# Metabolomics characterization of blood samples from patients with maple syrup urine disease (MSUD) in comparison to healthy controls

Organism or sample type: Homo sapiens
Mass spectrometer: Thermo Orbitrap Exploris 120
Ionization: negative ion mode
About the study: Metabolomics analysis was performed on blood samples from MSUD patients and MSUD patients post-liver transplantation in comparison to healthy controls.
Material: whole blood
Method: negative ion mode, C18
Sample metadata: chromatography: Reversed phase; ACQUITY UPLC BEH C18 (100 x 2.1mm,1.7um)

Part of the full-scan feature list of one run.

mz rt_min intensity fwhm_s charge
622.9900 0.76 6.7e5 13 -
115.0198 0.76 5.7e5 13 -
247.0308 0.76 4.9e5 9 -
313.0515 0.76 4.4e5 3 -
253.9812 0.76 4.4e5 4 -
463.9909 0.76 4.0e5 6 -
315.9812 0.76 3.5e5 4 -
602.0112 0.76 3.5e5 10 -
459.9480 0.76 3.2e5 3 -
162.9561 0.77 2.8e6 16 -
272.0897 0.77 1.5e6 11 -
426.0355 0.77 8.1e5 5 -
231.9990 0.77 6.6e5 5 -
258.9965 0.77 5.9e5 13 -
403.9875 0.77 3.1e5 2 -
241.9732 0.77 3.0e5 7 -
269.0254 0.77 3.0e5 4 -
320.9968 0.77 2.9e5 11 -
401.9905 0.78 6.7e5 4 -
171.9462 0.78 5.1e5 10 -
441.9904 0.78 4.4e5 7 -
388.0139 0.78 4.3e5 6 -
272.9297 0.78 3.3e5 10 -
385.0162 0.78 3.0e5 6 -
386.0167 0.79 1.1e6 5 -
117.9276 0.79 7.5e5 140 -
206.9382 0.79 4.7e5 18 -
260.9936 0.79 3.2e5 9 -
211.0008 0.81 7.7e5 13 -
363.0346 0.81 5.8e5 8 -
172.9850 0.81 4.1e5 8 -
135.0353 0.81 3.0e5 6 -
157.0109 0.82 2.8e6 20 -
167.0203 0.82 3.4e5 7 -
135.0029 0.82 6.4e5 5 -
135.0363 0.82 3.8e5 5 -
89.0267 0.83 1.5e6 5 -
720.0596 0.83 6.8e5 7 1
173.0924 0.83 6.6e5 8 -
760.0772 0.83 4.5e5 8 -
576.0295 0.83 3.1e5 5 -
662.1008 0.84 1.2e6 7 1
698.0776 0.84 4.0e5 5 -
191.0190 0.85 7.2e5 8 -
292.0720 0.85 3.2e5 9 -
96.9647 0.85 3.2e5 12 -
247.0448 0.85 5.6e5 10 -
314.9457 0.85 3.1e5 8 -
208.9633 0.86 3.5e5 7 -
244.1300 0.86 3.5e5 14 -
114.9330 0.86 3.2e5 174 -
286.9250 0.87 1.7e6 9 -
288.9221 0.87 1.6e6 10 -
187.9903 0.87 5.6e5 6 -
226.0117 0.87 3.4e5 4 -
305.0033 0.87 3.4e5 9 -
112.9845 0.88 2.8e6 6 -
192.9892 0.88 2.1e6 7 1
250.9481 0.88 1.1e6 9 -
214.0481 0.88 6.1e5 18 -
304.8958 0.88 5.9e5 6 -
290.9193 0.88 5.7e5 6 -
247.9938 0.88 5.0e5 6 -
185.9932 0.88 1.7e6 8 -
136.0274 0.88 1.3e6 8 -
312.9485 0.88 7.3e5 7 -
302.8987 0.88 5.8e5 9 -
266.9222 0.88 5.5e5 5 -
233.0078 0.88 5.0e5 6 -
254.9899 0.88 4.0e5 7 -
92.0243 0.89 2.9e6 9 -
252.9453 0.89 7.2e5 10 -
203.0182 0.89 7.0e5 5 -
268.9193 0.89 4.1e5 9 -
260.9772 0.89 3.2e5 5 -
236.8655 0.90 3.6e5 14 -
372.1044 0.90 3.6e5 6 -
132.9453 0.91 2.6e6 10 -
160.0607 0.91 4.1e5 6 -
135.0365 0.91 3.3e5 2 -
168.8569 0.91 3.3e5 5 -
263.0397 0.91 3.1e5 11 -
228.0638 0.91 1.3e6 18 -
132.0292 0.92 2.4e6 6 -
346.7747 0.92 3.8e5 9 -
108.9009 0.93 3.1e6 15 -
82.9708 0.93 1.7e6 4 -
286.7720 0.93 3.2e5 9 -
130.0867 0.94 3.3e6 2 -
284.7749 0.94 4.2e5 12 -
334.0974 0.94 3.9e5 6 -
132.0292 0.95 2.1e6 2 -
196.9593 0.95 3.7e5 8 -
188.0558 0.95 3.1e5 9 -
333.0937 0.96 2.4e6 6 -
210.9813 0.96 6.7e5 7 -
214.0213 0.96 2.9e5 7 -
115.0026 0.97 1.8e6 5 -
217.1188 0.97 4.2e5 6 -
225.9860 0.97 3.2e5 12 -
219.0131 0.97 4.5e5 5 -
108.0192 0.98 1.4e6 7 -
377.0333 0.98 3.6e5 6 -
152.0225 0.99 1.2e6 8 -
112.9845 0.99 3.7e6 3 -
132.0292 0.99 2.2e6 2 1
270.9848 0.99 8.8e5 4 -
249.0028 0.99 7.7e5 7 -
188.9992 0.99 4.4e5 5 -
210.8418 0.99 3.6e5 17 -
130.0500 1.00 3.1e6 5 -
132.9453 1.01 3.3e6 3 -
132.0292 1.01 2.3e6 1 1
99.0077 1.01 5.3e5 13 -
236.9779 1.02 6.7e5 9 -
361.0885 1.02 5.7e5 8 -
301.0206 1.02 2.9e5 8 -
73.0284 1.02 9.7e5 12 -
176.9742 1.02 4.4e5 11 -
111.0192 1.03 3.6e6 2 -
341.0387 1.03 3.3e6 4 -
289.0676 1.03 2.4e6 10 1
306.0580 1.03 8.6e5 5 -
200.0559 1.03 6.0e5 7 -
140.0344 1.03 4.3e5 6 -
152.0343 1.03 4.0e5 11 -
415.9763 1.03 3.2e5 6 -
358.9792 1.03 3.2e5 4 -
110.0237 1.04 2.7e6 7 1
174.9772 1.04 1.2e6 12 -
135.8938 1.04 6.0e5 7 -
205.8392 1.04 5.9e5 9 -
314.9051 1.04 4.2e5 7 -
190.8917 1.04 3.4e5 9 -
360.1410 1.04 3.3e5 5 -
440.0210 1.04 4.5e5 5 -
122.0237 1.04 4.2e5 15 -
342.0437 1.05 3.3e6 6 1
302.0515 1.05 3.2e6 5 -
132.0292 1.05 2.7e6 8 -
136.8907 1.05 1.7e6 7 -
153.8677 1.05 1.4e6 7 -
240.0510 1.06 1.5e6 4 -
358.0179 1.06 1.0e6 5 1
300.0252 1.06 8.8e5 8 -
217.0825 1.06 5.4e5 4 -
246.1093 1.06 4.1e5 5 -
462.0030 1.06 4.0e5 6 -
200.9207 1.06 3.6e5 11 -
477.9771 1.06 3.5e5 3 -
276.8839 1.06 3.3e5 10 -
284.0410 1.06 3.1e5 4 -
239.0283 1.06 3.0e5 7 -
145.0609 1.06 1.4e6 6 -
321.0491 1.06 9.4e5 4 -
231.0983 1.06 5.1e5 10 -
315.9991 1.06 4.9e5 6 -
255.9962 1.06 3.9e5 7 -
295.9835 1.06 3.8e5 10 -
82.9708 1.07 1.9e6 37 -
240.0220 1.07 7.5e5 10 -
216.0428 1.07 5.2e5 3 -
199.0719 1.07 3.5e5 6 -
147.0483 1.07 3.3e5 5 -
238.0249 1.07 2.2e6 11 -
253.9990 1.07 1.1e6 6 -
248.0538 1.07 6.6e5 13 -
154.9179 1.07 5.3e5 33 -
311.9576 1.07 4.8e5 6 -
102.0550 1.07 4.0e5 20 -
285.0726 1.08 8.0e5 4 1
325.0650 1.08 6.2e5 5 -
207.8362 1.08 5.9e5 8 -
313.9548 1.08 3.4e5 7 -
303.0832 1.08 2.1e6 5 1
88.0393 1.08 1.5e6 5 -
112.9845 1.09 2.6e6 1 -
108.9009 1.09 3.0e6 3 -
199.8044 1.09 1.3e6 7 -
155.8647 1.09 1.0e6 7 -
130.8883 1.09 3.1e5 11 -
188.0089 1.10 3.2e5 5 -
201.8015 1.10 3.1e5 7 -
164.8353 1.10 1.7e6 7 1
96.9867 1.10 7.5e5 3 -
159.8592 1.10 3.2e5 10 -
112.9845 1.10 3.2e6 1 -
197.8073 1.10 2.6e6 7 -
195.8102 1.10 2.1e6 7 -
170.8324 1.10 5.1e5 6 -
158.8458 1.10 4.7e5 7 -
292.9256 1.10 3.3e5 6 -
108.9009 1.11 3.2e6 3 -
157.8620 1.11 5.8e5 7 -
290.9288 1.11 3.0e5 5 -
213.8888 1.11 3.1e5 8 -
90.9862 1.12 5.9e5 1 -
226.0069 1.12 3.3e5 13 -
163.8392 1.12 3.0e5 5 -
226.8159 1.12 3.1e5 18 -
224.0097 1.14 4.1e5 13 -
91.0179 1.14 5.3e5 2 -
268.8008 1.14 3.3e5 35 -
104.9528 1.15 1.6e6 21 -
90.9864 1.15 5.9e5 3 -
108.9009 1.16 2.8e6 1 -
132.9454 1.16 2.4e6 2 -
119.9460 1.16 8.5e5 17 -
234.0385 1.16 4.5e5 9 -
90.0267 1.18 2.1e6 6 -
89.0200 1.18 3.6e5 1 -
121.9430 1.18 3.3e5 16 -
128.9586 1.19 1.2e6 6 -
333.0938 1.19 1.4e6 7 1
172.9850 1.19 3.3e5 12 -
198.0742 1.20 8.4e5 7 -
242.1008 1.20 9.1e5 4 -
188.0453 1.20 5.6e5 5 -
112.8949 1.20 3.5e5 36 -
157.0110 1.21 2.9e6 9 1
80.9738 1.21 2.6e6 3 -
148.9792 1.21 1.6e6 14 -
104.9528 1.21 1.9e6 6 -
174.0013 1.22 9.8e5 7 -
115.0198 1.22 3.2e5 9 -
201.0375 1.24 3.4e6 6 -
120.9267 1.24 4.0e5 14 -
132.9453 1.25 1.8e6 1 -
128.9586 1.25 1.3e6 6 -
80.9738 1.25 3.1e6 2 -
222.9154 1.25 3.4e5 13 -
164.9563 1.25 2.0e6 48 -
171.9462 1.26 8.6e5 12 -
180.9303 1.26 4.6e5 14 -
187.0413 1.26 1.3e6 7 -
89.0072 1.26 9.3e5 4 -
218.0665 1.26 3.4e5 4 -
186.0449 1.27 3.5e5 7 -
170.9435 1.27 3.3e5 11 -
161.9931 1.27 3.1e5 12 -
80.9738 1.27 2.9e6 1 -
118.9297 1.27 1.1e6 16 -
132.9453 1.28 2.0e6 1 -
130.0864 1.29 3.9e6 3 -
104.0342 1.29 8.2e5 1 -
243.9678 1.30 5.9e5 7 -
131.0452 1.30 1.5e6 43 -
118.0499 1.31 5.4e5 45 -
132.9453 1.31 2.3e6 2 -
132.0293 1.31 1.7e6 30 -
108.9009 1.32 3.0e6 8 -
145.0609 1.32 1.0e6 27 -
75.0077 1.32 3.3e5 73 -
132.9456 1.32 2.3e6 2 -
200.0559 1.32 3.3e5 5 -
257.8190 1.33 3.2e5 2 -
153.8677 1.34 1.0e6 9 -
89.0084 1.34 7.5e5 1 -
161.0447 1.34 6.0e5 6 -
134.8937 1.35 3.7e6 4 -
341.0057 1.35 2.2e6 3 1
382.9905 1.35 1.1e6 5 -
263.0706 1.35 1.1e6 2 -
364.1181 1.35 9.7e5 2 -
288.1201 1.35 6.5e5 2 -
320.0509 1.35 6.1e5 2 -
403.0066 1.35 5.4e5 3 -
466.0142 1.35 4.6e5 2 -
444.9909 1.35 4.3e5 4 -
420.0088 1.35 4.0e5 3 -
393.0191 1.35 3.8e5 3 -
400.0061 1.35 3.4e5 2 -
258.1458 1.35 3.3e5 2 -
423.0088 1.35 3.1e5 3 -
388.1833 1.35 3.1e5 2 -
548.1024 1.35 3.1e5 2 -
282.0842 1.36 3.8e6 2 1
187.1081 1.36 3.4e6 2 1
211.0008 1.36 2.8e6 2 -
335.0607 1.36 2.8e6 3 1
387.0323 1.36 2.6e6 3 1
535.1532 1.36 1.9e6 2 1
268.0703 1.36 1.7e6 3 -
557.1352 1.36 1.5e6 2 1
359.1569 1.36 1.3e6 2 1
201.0875 1.36 1.2e6 2 -
571.1299 1.36 1.1e6 2 -
201.1239 1.36 1.0e6 2 -
384.0322 1.36 1.0e6 2 -
259.1297 1.36 8.9e5 2 -
651.0963 1.36 8.8e5 2 -
318.0609 1.36 8.2e5 2 -
274.1408 1.36 8.1e5 2 -
404.0139 1.36 8.0e5 3 -
125.0346 1.36 7.8e5 2 -
628.0703 1.36 7.4e5 2 -
116.0707 1.36 7.2e5 46 -
615.0940 1.36 7.1e5 2 1
302.1355 1.36 7.1e5 2 -
373.1724 1.36 6.9e5 2 -
331.1620 1.36 6.6e5 2 -
278.1143 1.36 6.3e5 2 -
237.0878 1.36 6.3e5 2 -
351.0344 1.36 6.2e5 3 -
630.1306 1.36 5.9e5 2 -
379.0868 1.36 5.6e5 4 -
316.1511 1.36 5.4e5 2 -
304.1510 1.36 5.1e5 2 -
301.1516 1.36 4.9e5 2 -
142.0501 1.36 4.8e5 3 -
360.1409 1.36 4.8e5 2 -
288.1565 1.36 4.7e5 2 -
245.0599 1.36 4.6e5 2 -
633.1302 1.36 4.5e5 2 -
631.0671 1.36 4.4e5 2 -
573.1076 1.36 4.3e5 2 -
244.1300 1.36 4.3e5 2 -
400.9612 1.36 4.2e5 3 -
614.1358 1.36 4.2e5 2 -
593.1129 1.36 4.2e5 2 -
92.0243 1.36 4.1e5 3 -
391.9382 1.36 4.1e5 3 -
444.0322 1.36 4.0e5 2 -
357.1049 1.36 4.0e5 3 -
345.1771 1.36 3.7e5 2 -
667.0915 1.36 3.7e5 3 -
460.0268 1.36 3.6e5 2 -
360.9958 1.36 3.6e5 3 -
374.1563 1.36 3.5e5 2 -
319.1077 1.36 3.4e5 2 -
655.1129 1.36 3.4e5 2 -
263.0438 1.36 3.3e5 3 -
380.0609 1.36 3.2e5 3 -
408.1518 1.36 3.2e5 2 -
199.0719 1.36 3.2e5 7 -
315.1671 1.36 3.2e5 3 -
460.9645 1.36 3.0e5 4 -
317.0986 1.36 2.9e5 2 -
677.0936 1.36 2.9e5 2 -
223.0851 1.36 2.9e5 2 -
136.8907 1.36 1.1e6 6 -
332.1459 1.36 8.3e5 3 1
398.9641 1.36 7.7e5 3 -
384.9872 1.36 6.6e5 4 -
330.0686 1.36 5.0e5 2 -
135.8938 1.36 4.2e5 4 -
302.0657 1.36 4.0e5 2 -
362.9931 1.36 2.9e5 4 -
427.9143 1.37 3.7e5 3 -
89.0389 1.38 8.6e5 4 -
251.0783 1.38 7.9e5 3 -
96.9863 1.38 6.5e5 4 -
155.8647 1.38 5.7e5 9 -
80.9738 1.38 3.9e6 8 -
168.8355 1.39 3.0e5 19 -
197.8074 1.39 3.2e6 8 -
462.0662 1.39 1.6e6 5 1
96.9512 1.39 6.4e5 2 -
132.8669 1.39 5.4e5 26 -
484.0481 1.39 4.3e5 4 -
195.8103 1.40 2.5e6 7 -
199.8044 1.40 1.5e6 15 -
130.8883 1.40 3.6e5 15 -
112.8949 1.40 3.2e5 12 -
164.8353 1.40 1.5e6 22 -
201.8015 1.40 3.7e5 10 -
158.8459 1.41 3.6e5 23 -
80.9739 1.41 2.9e6 2 -
257.0778 1.42 5.1e5 5 -
132.9453 1.42 1.8e6 7 -
293.0546 1.42 1.2e6 4 1
128.8912 1.42 3.4e5 21 -
131.0340 1.43 1.3e6 2 -
115.0390 1.43 4.6e5 9 -
96.9871 1.43 4.2e5 1 -
89.0277 1.43 3.3e5 1 -
251.1036 1.44 3.2e5 3 -
152.8828 1.44 5.9e5 19 -
131.0340 1.45 1.6e6 1 1
234.8685 1.45 3.2e5 15 -
104.9528 1.46 1.7e6 12 -
108.9009 1.46 2.5e6 3 -
89.0385 1.46 8.6e5 2 -
91.0183 1.46 6.3e5 2 -
96.9858 1.46 5.5e5 2 -
628.0552 1.46 3.3e5 29 -
130.0864 1.48 2.6e6 10 -
89.0079 1.49 9.0e5 4 -
89.0256 1.49 5.8e5 5 -
174.0012 1.49 5.0e5 11 -
134.8641 1.51 3.2e5 24 -
89.0384 1.52 9.2e5 1 -
209.8333 1.52 4.0e5 14 -
205.8392 1.52 1.1e6 16 -
89.0201 1.52 3.2e5 2 -
215.8680 1.52 4.2e5 16 -
89.0392 1.53 7.7e5 2 -
255.8220 1.53 3.9e5 14 -
186.0449 1.53 3.8e5 13 -
148.9792 1.54 1.5e6 28 -
